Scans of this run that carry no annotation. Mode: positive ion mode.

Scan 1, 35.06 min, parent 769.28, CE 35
ProductMz;rel. int.
574.83;46
575.00;50
593.05;51
604.82;31
721.00;46
721.99;31
722.84;51
749.49;55
750.70;34
751.09;100

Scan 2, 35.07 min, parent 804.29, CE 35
ProductMz;rel. int.
340.89;67
341.09;100
370.98;59
570.83;44
588.66;93
588.98;77
628.96;35
629.22;56
720.59;100
721.05;52

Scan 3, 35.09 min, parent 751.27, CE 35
ProductMz;rel. int.
293.01;41
307.04;14
464.96;10
465.18;13
483.03;12
538.97;14
539.21;15
557.01;34
575.05;14
733.04;100

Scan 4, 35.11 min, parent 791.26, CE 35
ProductMz;rel. int.
439.14;13
523.22;5
597.16;5
615.14;100
616.12;23
657.12;8
754.97;5
755.18;5
773.14;11
774.21;4

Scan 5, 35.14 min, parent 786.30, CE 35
ProductMz;rel. int.
307.24;5
483.06;7
557.05;10
575.01;27
592.81;5
656.92;3
657.19;5
733.05;18
751.00;100
752.02;4

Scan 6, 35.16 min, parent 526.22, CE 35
ProductMz;rel. int.
494.06;100
495.05;27
498.03;3

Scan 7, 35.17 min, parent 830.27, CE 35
ProductMz;rel. int.
321.10;16
341.10;70
353.11;77
355.08;24
370.82;70
667.16;27
794.84;100
795.88;15
811.03;15
813.01;67

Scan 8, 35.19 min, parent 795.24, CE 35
ProductMz;rel. int.
341.05;50
353.06;100
355.06;29
370.87;39
570.97;18
617.15;20
617.35;17
647.88;30
648.91;36
776.99;17

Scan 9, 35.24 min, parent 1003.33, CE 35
ProductMz;rel. int.
286.94;62
432.95;78
559.14;11
594.88;100
694.91;14
825.14;7
982.76;8
983.14;11
984.10;8
984.77;9

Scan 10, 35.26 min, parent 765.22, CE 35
ProductMz;rel. int.
310.88;13
311.12;16
323.01;25
325.14;11
331.02;100
332.11;15
559.06;22
617.07;49
618.01;15
618.97;11

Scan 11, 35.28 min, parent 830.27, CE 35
ProductMz;rel. int.
341.04;84
353.05;96
355.01;24
355.18;29
370.83;98
672.05;22
794.60;68
794.91;100
795.84;21
812.98;41

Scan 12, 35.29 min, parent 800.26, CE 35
ProductMz;rel. int.
278.97;16
311.00;64
323.02;43
325.08;17
340.82;22
541.06;25
559.05;71
734.90;27
764.83;100
765.75;18

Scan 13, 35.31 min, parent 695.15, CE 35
ProductMz;rel. int.
284.96;100
285.95;16
446.96;12
533.00;74
533.98;16
608.91;3

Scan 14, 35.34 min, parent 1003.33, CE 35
ProductMz;rel. int.
286.91;55
322.87;14
433.01;96
541.08;13
558.94;35
588.77;13
594.93;100
720.36;12
720.96;14
840.83;13

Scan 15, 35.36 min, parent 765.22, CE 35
ProductMz;rel. int.
291.05;18
311.04;70
323.05;88
325.13;31
330.99;28
522.97;22
540.96;33
559.05;100
617.04;22
734.92;39

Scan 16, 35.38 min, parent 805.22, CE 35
ProductMz;rel. int.
585.14;45
586.14;16
611.06;18
629.14;100
630.07;36
761.03;21
761.92;7
762.13;9
787.01;23
788.04;11

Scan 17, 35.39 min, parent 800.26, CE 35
ProductMz;rel. int.
279.08;11
311.01;65
323.05;33
340.88;22
522.97;12
540.99;24
559.02;67
734.91;25
764.82;100
765.74;13

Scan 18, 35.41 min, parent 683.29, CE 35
ProductMz;rel. int.
286.97;7
287.95;6
433.94;9
494.13;8
526.06;100
527.08;17
651.07;8
663.79;5
664.11;7
665.00;7

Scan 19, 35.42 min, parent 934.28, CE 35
ProductMz;rel. int.
325.07;65
337.01;38
355.03;100
438.93;44
487.03;31
607.82;48
769.65;60
770.02;53
770.88;58
771.18;34

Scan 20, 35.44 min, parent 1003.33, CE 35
ProductMz;rel. int.
287.00;72
432.83;72
433.03;81
559.19;14
594.88;100
707.02;19
707.23;16
841.45;18
841.59;16
973.67;17

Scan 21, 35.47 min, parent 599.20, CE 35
ProductMz;rel. int.
249.09;8
460.97;26
478.90;12
514.97;7
527.00;13
545.03;11
563.00;100
563.98;10
580.88;92
581.95;8

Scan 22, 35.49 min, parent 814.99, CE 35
ProductMz;rel. int.
241.99;9
343.90;14
345.86;14
437.95;77
438.96;13
439.89;100
441.86;23
531.77;9
532.01;8
533.83;10

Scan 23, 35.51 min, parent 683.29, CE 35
ProductMz;rel. int.
287.01;12
287.99;12
432.91;9
433.87;14
494.06;11
526.05;100
527.06;26
651.05;14
664.11;7
665.00;9

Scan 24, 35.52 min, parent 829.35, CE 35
ProductMz;rel. int.
614.22;12
635.05;8
640.17;13
641.18;8
672.13;25
673.16;10
779.18;7
797.15;100
798.17;38
810.81;4

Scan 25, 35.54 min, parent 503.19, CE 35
ProductMz;rel. int.
160.92;9
174.95;4
179.05;4
291.09;5
311.09;44
323.09;100
324.01;4
340.92;24
484.84;7
485.08;7

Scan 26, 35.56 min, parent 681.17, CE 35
ProductMz;rel. int.
287.02;100
288.01;17
432.92;68
433.91;14
516.91;3
534.94;16

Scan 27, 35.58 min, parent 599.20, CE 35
ProductMz;rel. int.
461.01;23
478.90;11
515.02;4
527.04;9
544.79;7
545.07;7
562.97;100
564.00;9
580.91;84
581.93;7

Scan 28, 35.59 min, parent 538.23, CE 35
ProductMz;rel. int.
193.02;6
311.03;28
323.04;25
329.00;6
340.96;37
341.82;5
342.05;4
358.82;32
502.83;100
503.80;17

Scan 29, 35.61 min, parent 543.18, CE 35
ProductMz;rel. int.
309.01;60
363.00;25
381.05;75
382.07;22
510.21;17
510.44;16
513.13;100
514.17;28
525.09;73
526.06;24

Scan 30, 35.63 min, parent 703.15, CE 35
ProductMz;rel. int.
513.04;18
514.08;4
557.05;100
558.05;22
559.06;8
617.15;6
659.05;8

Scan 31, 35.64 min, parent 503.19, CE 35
ProductMz;rel. int.
161.00;11
174.99;6
217.05;3
291.10;8
311.01;52
323.08;100
323.96;5
324.21;5
340.94;26
485.00;5

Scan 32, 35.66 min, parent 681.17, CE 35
ProductMz;rel. int.
287.00;100
288.00;14
433.00;87
433.91;12
517.00;4
534.95;13
536.00;4

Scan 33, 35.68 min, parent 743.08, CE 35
ProductMz;rel. int.
578.87;11
596.86;18
598.68;10
638.88;13
656.82;29
657.77;8
698.83;10
705.78;10
706.82;25
724.79;100

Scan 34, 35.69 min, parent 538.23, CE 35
ProductMz;rel. int.
192.99;5
311.01;32
312.01;5
323.05;24
328.95;5
340.96;35
358.79;27
393.89;5
502.82;100
503.82;20

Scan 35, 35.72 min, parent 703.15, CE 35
ProductMz;rel. int.
513.05;19
514.08;4
557.05;100
558.00;25
559.04;6
617.05;5
659.05;9

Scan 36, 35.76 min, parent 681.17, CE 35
ProductMz;rel. int.
287.00;100
287.99;16
432.97;87
433.90;14
517.04;4
534.92;15
535.86;3

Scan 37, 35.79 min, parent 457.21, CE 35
ProductMz;rel. int.
173.06;18
190.92;81
209.00;100
281.13;8
361.08;8
413.11;20
414.98;8
421.04;15
438.84;56
439.11;56

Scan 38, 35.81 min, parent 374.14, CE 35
ProductMz;rel. int.
126.96;27
216.93;19
230.90;19
234.87;11
248.86;18
302.96;14
320.80;37
338.82;100
339.83;13
355.01;15

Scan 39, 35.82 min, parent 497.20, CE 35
ProductMz;rel. int.
245.06;3
289.00;29
411.14;15
412.12;4
435.15;11
451.08;4
453.10;100
454.11;19
479.15;23
480.12;3

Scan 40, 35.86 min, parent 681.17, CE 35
ProductMz;rel. int.
287.07;100
288.00;17
432.88;82
433.88;13
516.92;3
534.88;14
535.82;3
662.88;3
663.09;4

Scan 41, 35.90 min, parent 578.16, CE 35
ProductMz;rel. int.
367.07;15
367.27;18
450.85;12
536.05;16
536.92;100
538.82;15
540.93;35
549.18;48
559.06;21
569.27;14

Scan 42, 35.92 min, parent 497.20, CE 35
ProductMz;rel. int.
245.00;3
288.98;22
411.18;12
412.22;4
435.17;12
453.17;100
454.16;19
479.06;20
479.92;3
480.14;4

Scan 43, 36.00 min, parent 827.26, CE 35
ProductMz;rel. int.
287.01;100
432.88;93
594.82;3
649.17;5
650.28;3
809.00;3

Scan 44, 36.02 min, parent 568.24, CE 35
ProductMz;rel. int.
166.97;12
341.04;18
353.10;20
358.84;9
370.95;65
371.94;10
388.81;100
389.62;11
389.94;16
532.74;51

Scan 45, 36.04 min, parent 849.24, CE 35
ProductMz;rel. int.
417.05;26
418.06;5
703.08;100
704.12;37
705.13;6
830.80;4

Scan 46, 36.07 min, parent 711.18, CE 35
ProductMz;rel. int.
317.08;100
318.01;15
462.94;82
463.93;14
564.88;13
565.95;3

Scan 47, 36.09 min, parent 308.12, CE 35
ProductMz;rel. int.
173.99;42
201.92;20
207.91;14
244.00;57
244.99;14
245.95;14
265.90;32
279.88;45
281.90;14
290.00;100

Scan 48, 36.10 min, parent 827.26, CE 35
ProductMz;rel. int.
287.04;100
432.92;94
649.16;5
649.36;7
681.00;5
780.91;8
781.13;11
781.98;6
807.19;5
809.09;7

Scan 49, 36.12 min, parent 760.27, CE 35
ProductMz;rel. int.
284.83;28
285.07;35
297.04;28
351.05;27
368.99;91
386.95;94
404.88;100
406.00;22
434.87;22
743.07;65

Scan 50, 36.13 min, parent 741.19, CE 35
ProductMz;rel. int.
346.99;97
347.97;18
492.89;100
493.91;20
576.82;4
577.00;4
577.18;4
581.22;5
594.93;15
595.85;4

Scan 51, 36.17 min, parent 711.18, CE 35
ProductMz;rel. int.
317.00;100
318.00;17
462.94;85
463.91;17
546.94;4
564.95;15
565.84;5

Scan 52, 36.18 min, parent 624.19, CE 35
ProductMz;rel. int.
230.96;16
279.00;13
346.94;90
454.91;22
456.87;20
472.78;14
588.73;100
589.53;20
589.80;18
606.75;16

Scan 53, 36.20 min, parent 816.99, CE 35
ProductMz;rel. int.
343.85;12
345.82;22
347.84;8
437.90;43
439.83;100
440.83;18
441.86;36
533.90;14
641.09;17
798.83;8

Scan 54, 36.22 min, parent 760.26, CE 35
ProductMz;rel. int.
272.99;24
285.06;43
339.02;26
351.01;33
369.03;89
386.97;97
404.87;100
452.91;16
609.73;15
742.95;16

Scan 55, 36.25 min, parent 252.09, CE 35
ProductMz;rel. int.
206.00;100
207.01;12
233.88;88
234.88;11

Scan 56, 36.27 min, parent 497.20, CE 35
ProductMz;rel. int.
249.13;4
270.97;4
288.88;4
411.17;9
435.11;4
453.14;100
454.13;22

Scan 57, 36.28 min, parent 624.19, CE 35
ProductMz;rel. int.
230.91;18
243.04;11
346.92;79
347.93;12
454.90;25
456.95;19
472.75;20
588.73;100
589.57;25
607.04;10

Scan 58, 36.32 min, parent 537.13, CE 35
ProductMz;rel. int.
392.88;4
393.08;4
416.86;4
451.01;100
452.04;9
476.79;5
493.01;86
494.01;9
494.18;9
518.85;7

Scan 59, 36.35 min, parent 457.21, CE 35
ProductMz;rel. int.
173.00;15
191.01;20
209.08;93
227.01;22
231.00;17
322.92;25
403.04;16
413.13;12
420.99;22
438.99;100

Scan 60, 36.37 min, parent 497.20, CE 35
ProductMz;rel. int.
226.92;4
270.94;9
289.00;14
411.09;10
435.10;4
453.14;100
454.13;22
479.17;7

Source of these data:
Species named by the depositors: Lotus japonicus
Acquired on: LTQ-FT (Thermo Fisher Scientific)
Run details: organism: Lotus japonicus; ecotype: MG-20; tissue: stem
Data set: Metabolic profiling of flavonoids in Lotus japonicus
